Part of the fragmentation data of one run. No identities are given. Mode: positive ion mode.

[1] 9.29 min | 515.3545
84.0463   31
84.0783   6
98.9827   42
191.8982   6
256.2573   10
283.2606   6
388.3874   8
395.2268   6
435.3400   7
462.2502   7
512.4018   6
513.3503   10
513.5269   6
515.3524   100

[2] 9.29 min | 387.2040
191.0036   5
225.0455   6
251.2351   5
254.0490   7
283.1470   11
284.0623   7
303.7905   4
341.2067   8
369.3300   6
385.2555   31
385.2918   6
385.3461   9
387.2016   100

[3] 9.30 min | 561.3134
87.0414   17
124.0838   43
125.0897   23
282.2825   80
299.3055   23
309.3191   20
310.3096   74
327.3384   21
457.2912   14
515.3219   18
558.2831   14
559.3243   17
559.3850   100
559.5144   36

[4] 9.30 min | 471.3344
80.9472   6
134.0431   9
163.0747   8
208.2446   8
249.1399   6
283.1820   7
399.3013   5
409.3544   8
410.1202   5
427.3540   7
457.3936   7
469.3092   13
469.3453   11
471.3307   100

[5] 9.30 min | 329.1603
125.1327   57
127.0601   73
133.0845   73
283.1574   100
327.2784   65
327.3743   49

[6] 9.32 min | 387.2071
123.0794   33
157.1014   20
225.0428   20
255.2078   21
297.2328   17
297.3064   30
299.0643   45
327.2052   23
339.3374   18
342.7083   25
351.2829   28
371.2213   20
385.2564   100
385.2932   56

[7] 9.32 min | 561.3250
87.0459   8
124.0857   52
155.0715   9
166.1275   8
281.2959   15
282.2797   79
299.3126   10
309.3249   16
310.3109   81
376.3303   11
515.3196   19
559.3826   74
559.5044   14
561.3320   100

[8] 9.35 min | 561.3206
124.0891   57
130.0885   6
267.0998   6
281.2921   8
282.2804   71
310.3079   31
469.3365   7
503.4039   7
515.3109   10
536.3475   7
559.0297   6
559.3799   49
559.5176   26
561.3265   100

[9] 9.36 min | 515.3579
83.0602   11
84.0429   31
98.9824   30
176.9616   16
177.0894   10
177.1169   10
189.0960   16
190.0945   10
267.1737   19
435.3620   25
442.7836   11
461.5341   9
513.3528   19
515.3572   100

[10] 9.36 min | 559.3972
87.0441   23
98.9805   14
99.0800   16
124.0867   100
126.0913   15
238.2251   13
342.7744   14
371.0819   14
435.3627   17
469.4188   15
515.3124   24
556.5326   22
557.3737   30
557.4149   15

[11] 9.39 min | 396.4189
99.0815   3
155.1427   3
158.9642   4
163.9085   3
172.1746   7
191.9992   4
200.2023   3
205.1299   4
239.1572   3
296.2964   4
297.1259   3
378.2266   4
394.2133   3
396.4222   100

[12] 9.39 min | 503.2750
111.1144   7
121.1038   8
177.1388   8
184.9282   7
188.9265   6
214.1029   10
219.0346   10
429.3868   6
445.3153   9
457.2742   11
458.2896   11
501.3720   39
501.4285   7
503.2805   100

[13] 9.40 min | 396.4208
88.0716   7
144.1350   5
184.8927   6
225.1683   8
228.2050   6
228.2272   7
310.3048   8
335.1615   5
351.1216   5
353.2391   9
380.3188   8
394.3990   7
396.4225   100

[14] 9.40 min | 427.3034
103.9451   9
109.0665   6
121.0314   6
165.0881   7
191.1566   9
207.1021   6
262.1378   7
268.9591   5
367.2566   7
368.2522   7
385.3587   10
424.4216   7
425.2952   6
427.3033   100

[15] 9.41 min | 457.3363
166.0900   68
187.0357   55
190.9053   57
291.1470   55
341.2000   61
366.7781   64
436.9871   73
446.2463   98
450.0932   61
454.3316   64
454.4271   73
455.3245   75
455.4240   100
455.7685   68

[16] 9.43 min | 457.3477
120.9640   81
138.9778   64
153.0044   86
287.9756   69
289.1559   83
310.8135   67
325.7496   64
399.2743   61
411.2675   53
455.3347   100
455.4401   58

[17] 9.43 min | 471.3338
104.9962   5
116.9914   8
149.0267   5
149.0952   7
159.1454   5
171.0857   5
203.1103   6
218.0872   5
279.1869   5
302.9807   5
311.2620   5
453.3431   5
469.3320   6
471.3303   100

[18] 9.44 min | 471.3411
98.9833   16
125.1328   8
128.0592   8
191.0519   6
192.1508   7
258.2343   6
270.2831   10
281.2252   8
305.3217   6
307.1101   9
377.8077   6
468.2693   7
469.3137   6
471.3348   100

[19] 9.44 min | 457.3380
167.1425   7
187.0384   13
189.0922   4
196.0044   4
231.0620   6
283.2503   4
289.1526   6
375.1207   4
395.3110   4
413.3786   6
433.7601   4
455.3218   9
455.4047   6
457.3412   100

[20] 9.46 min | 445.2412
98.9822   10
107.9679   9
134.1063   8
149.0098   9
163.1153   6
165.0896   7
225.0244   7
340.3473   7
353.2323   6
361.0326   10
399.2328   22
443.2818   25
443.3341   24
445.2456   100

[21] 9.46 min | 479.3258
95.8727   4
98.9842   100
124.9356   3
207.1745   3
267.1671   11
268.1766   9
311.1375   4
419.2284   4
435.3612   12
477.3115   4
479.3296   15

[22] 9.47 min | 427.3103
112.0385   8
149.0584   7
165.0895   14
219.1368   6
235.1215   8
284.1849   8
336.2821   9
361.3259   4
381.2616   5
425.2859   9
425.3402   14
427.3052   100

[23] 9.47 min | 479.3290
80.9471   4
80.9758   7
85.0942   4
98.9845   100
116.9972   4
184.8852   4
237.1749   4
267.1707   10
311.1364   5
312.1363   5
416.3641   4
436.3629   19
436.9771   4
479.3264   30

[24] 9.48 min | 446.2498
98.9824   33
107.9637   30
109.0376   26
123.1175   28
189.1690   35
299.1378   27
317.3328   26
399.2398   78
400.2623   37
404.9885   46
428.3481   27
443.2922   100
443.3293   49
444.2800   28

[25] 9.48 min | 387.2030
109.1001   7
190.9082   5
283.1532   7
285.1680   8
299.1541   12
329.1588   5
339.3425   24
341.1862   10
341.2166   7
343.2133   5
370.2836   5
371.2339   5
385.2593   100
385.3386   4

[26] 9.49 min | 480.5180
87.0379   8
98.9840   25
107.9254   5
167.0203   6
169.1217   5
215.1845   6
256.2614   9
267.1773   5
311.1338   4
408.3568   4
409.2715   5
435.3718   7
436.3292   4
480.5136   100

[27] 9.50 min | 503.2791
155.0773   9
173.0787   7
232.9018   6
286.8117   8
381.3720   4
390.8046   6
399.2278   5
409.1211   6
438.1924   5
441.0406   6
457.2743   18
501.2572   5
501.3171   6
503.2789   100

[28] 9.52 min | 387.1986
80.9486   4
87.0441   5
151.0742   3
167.0543   4
195.0045   5
241.1064   4
295.2541   7
339.3427   4
341.2015   7
342.1969   7
383.3196   5
385.2554   35
385.3064   14
387.2000   100

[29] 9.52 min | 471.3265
119.0837   4
262.8027   4
311.1609   3
381.1640   3
423.3170   3
468.4171   3
469.2608   3
469.3176   3
469.3697   4
469.4699   3
471.3286   100

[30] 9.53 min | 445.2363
119.0794   20
132.0842   22
173.1364   18
186.2395   29
203.1135   21
231.1810   17
341.2066   30
353.2263   24
399.2355   61
406.0019   18
429.0777   18
443.2487   19
443.3045   87
443.3295   100

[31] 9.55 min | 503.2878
137.0090   5
341.1937   7
345.7989   7
399.2346   11
400.2353   4
434.9514   5
455.2778   5
457.2738   15
458.2265   6
458.2794   8
459.3179   4
501.3186   11
501.3777   6
503.2818   100

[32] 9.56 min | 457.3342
171.0140   100
259.7872   53
289.1420   44
291.0762   89
363.3185   75
455.3378   89
455.4139   67

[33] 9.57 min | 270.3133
113.1336   4
127.1472   4
156.0115   4
167.0653   6
169.1525   6
250.9744   7
268.2657   5
270.3159   100

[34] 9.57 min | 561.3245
124.0873   30
217.1539   5
226.1210   5
235.0951   5
267.1753   7
281.2976   6
282.2577   10
310.3087   14
457.2681   5
479.2254   7
515.3145   9
559.3835   84
559.5212   25
561.3246   100

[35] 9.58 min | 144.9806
121.9657   100
131.9628   12
144.9826   43

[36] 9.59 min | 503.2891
121.0713   8
127.0352   6
417.1624   6
437.1945   6
457.2791   12
500.1429   8
500.3557   10
500.3991   5
501.2385   7
501.3057   11
501.3357   11
501.3629   11
501.4160   5
503.2830   100

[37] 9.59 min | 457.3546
123.0813   39
165.0863   57
171.0228   93
190.8995   100
208.9200   65
243.0773   80
268.9658   35
289.1537   63
339.1395   41
387.2794   37
438.3788   43
440.9615   39
455.3261   44

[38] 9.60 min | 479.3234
87.0451   11
98.9842   100
267.1746   15
268.1729   4
269.1819   6
311.1341   17
355.0100   4
432.3568   4
435.3594   28
436.3700   10
437.3745   5
477.3174   5
477.4244   3
479.3236   81

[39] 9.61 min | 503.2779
260.1464   7
267.1683   6
268.1694   9
319.1532   6
336.2474   6
353.2201   7
382.1860   7
417.2354   7
457.2772   12
458.2846   17
500.3654   7
500.9963   8
501.3697   19
503.2849   100

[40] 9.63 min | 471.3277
81.0697   6
105.0692   8
127.1094   5
153.0024   6
191.1699   7
226.1652   6
242.0158   4
276.2266   5
315.1779   8
348.2215   5
410.1977   6
415.7874   5
469.3106   4
471.3286   100

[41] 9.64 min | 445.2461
107.9646   3
123.1150   5
137.0606   3
140.0669   2
151.0737   3
181.9624   3
191.1079   5
267.1484   4
269.0250   3
359.0274   3
399.2307   11
443.2998   10
443.3395   15
445.2433   100

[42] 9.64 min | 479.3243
98.9847   94
100.9884   5
116.9900   7
152.9988   5
155.1842   7
161.1085   6
267.1687   12
268.1810   7
307.2535   7
311.1323   13
312.1369   5
419.2505   6
435.3575   10
479.3234   100

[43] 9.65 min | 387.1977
96.0515   4
143.1240   4
153.0542   5
222.9675   4
239.8178   5
263.0396   7
329.2061   4
341.1958   8
343.1963   3
385.2581   36
385.3022   18
387.2021   100

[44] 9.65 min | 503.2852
132.0920   3
184.8816   4
204.1313   3
315.1767   3
399.2321   3
457.2751   11
459.3542   3
484.3668   3
487.3445   3
500.9756   4
501.3229   3
501.3712   7
501.5160   3
503.2827   100

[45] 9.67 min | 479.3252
98.9844   50
104.9899   5
116.9953   15
124.9411   5
133.0881   5
267.1756   14
268.1535   4
269.1685   4
311.1349   4
425.8418   6
435.3609   11
476.4242   5
477.2864   5
479.3211   100

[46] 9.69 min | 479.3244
87.0422   7
98.9830   65
121.0677   4
124.9382   9
267.1727   20
311.0885   8
311.1311   11
329.1519   4
365.1952   5
435.3683   9
454.3897   4
477.3654   5
477.4344   4
479.3262   100

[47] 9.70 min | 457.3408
171.0100   5
187.0344   4
227.0714   7
230.1140   5
289.1484   5
400.3040   3
439.2708   4
451.3662   3
455.2886   4
455.3364   3
457.3437   100

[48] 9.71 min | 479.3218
81.0708   4
98.9849   69
124.9374   7
231.2130   4
267.1734   17
311.1338   15
361.1643   4
394.3267   4
435.3557   7
435.3946   5
436.3778   4
476.4209   6
477.3142   4
479.3229   100

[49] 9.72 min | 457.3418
119.0832   3
188.0406   2
231.0655   2
289.1547   2
304.9027   4
411.2630   3
413.2573   2
415.2141   3
425.0133   4
452.2384   4
454.3087   3
455.3388   7
457.3417   100

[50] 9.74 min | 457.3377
174.0119   3
188.0406   2
245.0534   3
246.8758   2
256.2541   2
289.1576   5
290.1589   2
291.1228   2
320.8608   2
393.0459   3
411.2679   3
455.1654   2
455.3117   6
457.3434   100

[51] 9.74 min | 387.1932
184.8864   12
225.0367   12
227.0827   11
257.1046   12
267.1580   9
283.1505   11
332.3150   15
338.3826   10
341.1915   80
342.2120   16
369.2698   12
385.2572   100

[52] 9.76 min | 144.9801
121.9655   100
123.9643   4
131.9612   15
144.9808   19

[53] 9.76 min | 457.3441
95.0854   3
137.0134   3
161.0436   2
289.1555   3
314.8059   2
333.3493   3
402.0939   4
441.3077   2
454.3375   2
455.1884   4
457.3434   100

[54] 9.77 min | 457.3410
187.0387   4
188.9103   6
207.1198   4
255.1196   5
287.8152   3
289.1552   3
343.0188   3
399.4023   4
412.2643   5
415.2135   3
441.3257   3
455.3243   6
455.3531   6
457.3454   100

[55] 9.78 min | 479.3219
96.0890   3
98.9836   31
116.9981   3
124.9366   10
133.0892   2
184.8880   2
203.1071   2
267.1726   4
268.1762   3
285.1893   2
311.1324   8
435.3608   7
436.3616   3
479.3236   100

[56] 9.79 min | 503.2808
216.9249   5
235.0328   4
332.1785   4
336.9872   5
357.2385   4
434.0194   4
457.2741   9
458.2805   9
460.2906   4
461.0671   4
501.2586   5
501.3507   7
501.4774   6
503.2850   100

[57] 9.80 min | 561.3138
99.0758   5
124.0856   31
125.0779   6
226.1140   6
262.2065   7
282.2788   9
310.3076   7
327.3429   9
391.3905   8
479.3219   10
515.3249   9
522.1835   6
559.3785   100
559.5167   25

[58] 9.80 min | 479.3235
98.9838   31
116.9930   4
124.9389   4
142.9478   4
251.2042   3
267.1768   7
284.2654   3
311.1385   12
416.4928   3
432.2563   3
435.3673   5
436.3788   3
476.8832   3
479.3249   100

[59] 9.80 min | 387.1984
179.0842   5
233.1887   4
295.1947   6
303.2965   5
310.9303   5
329.1504   3
341.1678   6
342.2027   3
347.2271   5
371.2347   3
385.1776   5
385.2587   27
387.1965   100

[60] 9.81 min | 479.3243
80.9462   2
82.9473   2
98.9834   39
124.9368   7
142.9523   2
205.1161   2
267.1735   10
301.1441   2
302.9749   2
311.1364   4
313.1376   2
435.3638   3
436.3473   2
479.3252   100

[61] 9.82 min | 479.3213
98.9842   36
116.9951   4
124.9371   3
247.8584   2
267.1738   8
269.1833   2
311.1201   2
311.1385   4
312.0227   2
326.9844   2
423.2139   2
435.3607   4
442.2936   2
479.3249   100

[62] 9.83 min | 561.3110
117.0919   12
124.0879   15
158.9606   8
279.1613   8
282.2781   15
310.3144   30
355.1823   8
399.2501   12
479.3284   10
515.3223   32
558.3723   12
559.1259   8
559.3809   100
559.5181   32

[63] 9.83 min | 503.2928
117.0893   40
158.9603   64
169.9599   40
176.0310   35
202.0020   41
215.0975   38
291.2618   33
411.3134   49
437.2046   35
457.2769   100
458.2320   45
459.2899   45
501.3146   74
501.3731   87

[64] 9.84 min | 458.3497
222.9772   9
245.0443   8
289.1582   8
298.0957   9
317.1075   12
346.1758   8
365.1976   8
384.7549   9
411.2740   17
414.9745   8
458.3526   100

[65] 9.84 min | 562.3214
117.0939   6
209.2044   7
282.2781   18
309.3291   9
310.3128   14
423.3676   7
515.3316   16
516.3256   10
559.2144   8
559.3840   100
559.5226   15
560.3857   27
560.5244   16
562.3266   26

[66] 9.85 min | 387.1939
179.0626   6
186.9845   4
215.1700   4
222.9751   5
234.0893   5
257.1295   5
284.8016   5
339.3444   5
341.1898   23
362.7750   5
385.0366   5
385.2581   49
387.1988   100

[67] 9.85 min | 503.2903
175.9524   29
246.9690   30
314.0993   46
411.2589   28
425.1365   34
440.1063   34
457.2705   33
458.1098   31
458.2988   42
459.2776   31
477.4024   33
501.2446   100
501.2840   31
501.3554   87

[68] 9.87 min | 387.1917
89.0578   14
149.0967   9
214.0853   15
283.1501   12
324.9593   9
326.1637   21
341.1984   57
369.3176   15
385.1712   23
385.2584   100

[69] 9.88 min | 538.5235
89.0618   8
252.2706   11
264.2695   100
265.2758   18
281.2927   14
282.2799   52
283.2872   16
299.3086   19
479.3288   34
480.3224   12
502.4944   12
520.5082   58
521.4205   9
521.5146   28

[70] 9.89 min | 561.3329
124.0879   21
163.1458   4
208.9075   4
282.2771   13
310.3161   7
435.3606   4
480.9776   5
494.0153   7
559.1660   5
559.2664   6
559.3169   9
559.3846   72
559.5102   40
561.3261   100

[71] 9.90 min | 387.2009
145.0347   4
160.9831   4
167.1403   4
180.1125   4
260.0222   3
295.1872   4
303.1226   3
322.3178   3
327.1813   4
341.1971   18
352.1893   3
361.1090   3
385.2519   31
387.2002   100

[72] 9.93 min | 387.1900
115.1006   16
259.8852   11
276.7913   12
287.1581   13
311.1750   18
324.3195   18
341.1925   48
342.0749   18
343.1538   20
343.2532   15
351.1963   12
371.2269   11
385.2541   100
385.2968   35

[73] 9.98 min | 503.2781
87.0453   6
98.9826   6
117.9630   5
197.0445   5
198.1292   5
259.0777   6
263.1603   4
265.0561   4
343.2711   4
422.9392   4
457.2889   11
500.8514   5
501.3615   13
503.2843   100

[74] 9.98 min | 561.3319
87.0471   6
124.0857   15
171.1389   7
282.2784   14
310.3086   9
363.2250   5
411.2493   6
457.2824   11
515.3231   9
543.6291   7
546.5318   6
559.3838   94
559.5177   31
561.3282   100

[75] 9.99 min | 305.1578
77.0157   7
111.0330   9
118.9736   7
123.0452   8
138.9096   10
222.9842   11
276.1135   9
303.1527   13
303.3305   9
305.1600   100

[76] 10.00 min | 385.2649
135.1221   21
145.1018   22
169.0725   24
218.9161   13
237.2545   13
249.9307   12
256.1158   12
274.1766   11
293.1356   14
338.3486   39
341.1893   60
367.3171   16
383.2820   100

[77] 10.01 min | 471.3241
82.9435   4
115.0773   3
130.0897   5
218.9324   6
303.1583   4
380.3113   4
426.3220   5
426.7938   6
439.2522   4
448.4748   6
469.4229   5
471.3257   100

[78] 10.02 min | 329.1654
90.9753   83
158.9634   92
243.0013   58
256.2088   56
261.1388   69
262.8994   81
269.9696   58
273.0981   83
283.1585   89
284.1502   72
309.2749   72
327.1507   100
327.1807   75
327.2076   64

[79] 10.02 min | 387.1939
125.0945   10
162.9946   9
283.1530   17
296.1945   7
302.9666   8
309.3465   7
341.1572   8
341.1950   37
346.0276   10
369.3917   8
371.2301   7
385.1543   6
385.2580   100

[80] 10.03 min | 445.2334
80.9507   20
163.9091   15
193.1177   23
276.1589   18
279.1153   21
305.1552   15
342.2078   20
357.2766   23
399.2361   47
401.2584   23
409.3465   20
429.2379   14
443.2991   91
443.3329   100

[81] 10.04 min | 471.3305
87.0421   3
161.0823   3
215.1382   6
240.0079   5
260.9524   4
273.9814   5
299.2641   5
304.9746   5
425.3299   3
448.9462   4
468.3567   3
468.8192   4
469.3091   5
471.3287   100

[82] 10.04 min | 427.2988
80.9480   6
89.0611   8
90.9729   5
149.1069   7
175.0305   6
189.1009   7
383.2413   10
413.2126   6
425.1643   5
425.4557   4
427.2988   100

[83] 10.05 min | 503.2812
87.0391   5
107.9665   5
154.9788   5
231.2120   5
249.1423   5
334.9134   8
350.2901   4
355.2388   5
448.2908   4
455.7440   5
457.2810   14
501.3342   13
501.3810   10
503.2859   100

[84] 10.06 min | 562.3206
158.9619   9
184.8947   7
251.0329   6
282.2804   29
309.3284   9
310.2746   8
310.3141   11
515.3312   8
536.3796   12
559.3817   100
559.5128   32
560.3821   36
560.5168   12
562.3234   58

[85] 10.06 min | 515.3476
98.9861   39
176.9658   43
190.0866   34
257.2667   43
346.3090   49
349.1158   40
384.3432   45
449.0877   36
469.3081   45
471.3219   49
472.3278   39
512.5132   100
512.5750   37
513.3015   40

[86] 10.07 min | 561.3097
80.9472   4
90.9753   11
113.1375   4
175.0383   4
282.2800   10
360.9666   4
404.3959   4
479.3264   5
493.2415   5
515.3105   5
516.3297   6
559.3819   100
559.4681   5
559.5217   39

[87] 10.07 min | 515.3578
84.0453   7
184.8854   5
205.1983   6
251.1250   6
267.1794   5
304.9765   6
314.9841   5
388.2085   6
450.9937   5
458.3683   5
512.5094   7
512.8163   5
513.4282   6
515.3532   100

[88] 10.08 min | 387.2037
131.0518   10
138.0927   11
141.0502   9
146.9089   10
214.1854   7
223.0358   7
241.2376   12
271.0176   8
283.1594   6
337.8844   8
341.1946   19
385.2558   39
385.2990   23
387.2009   100

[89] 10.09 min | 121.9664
109.5150   7
121.9650   100

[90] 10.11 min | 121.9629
108.9370   5
119.9718   8
121.9659   100

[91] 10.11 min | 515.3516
87.0554   5
107.9690   4
122.0185   4
140.0518   4
147.0388   4
226.8926   4
283.2743   5
290.2861   4
342.1934   5
411.2797   4
439.8381   4
512.4950   6
513.4052   9
515.3522   100

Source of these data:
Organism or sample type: Homo sapiens
Instrument: maXis impact HD
This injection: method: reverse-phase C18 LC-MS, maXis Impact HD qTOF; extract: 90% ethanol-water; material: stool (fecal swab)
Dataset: American Gut Phase 1 - Metabolomics
Keywords: human, stool, fecal, metabolome
MassIVE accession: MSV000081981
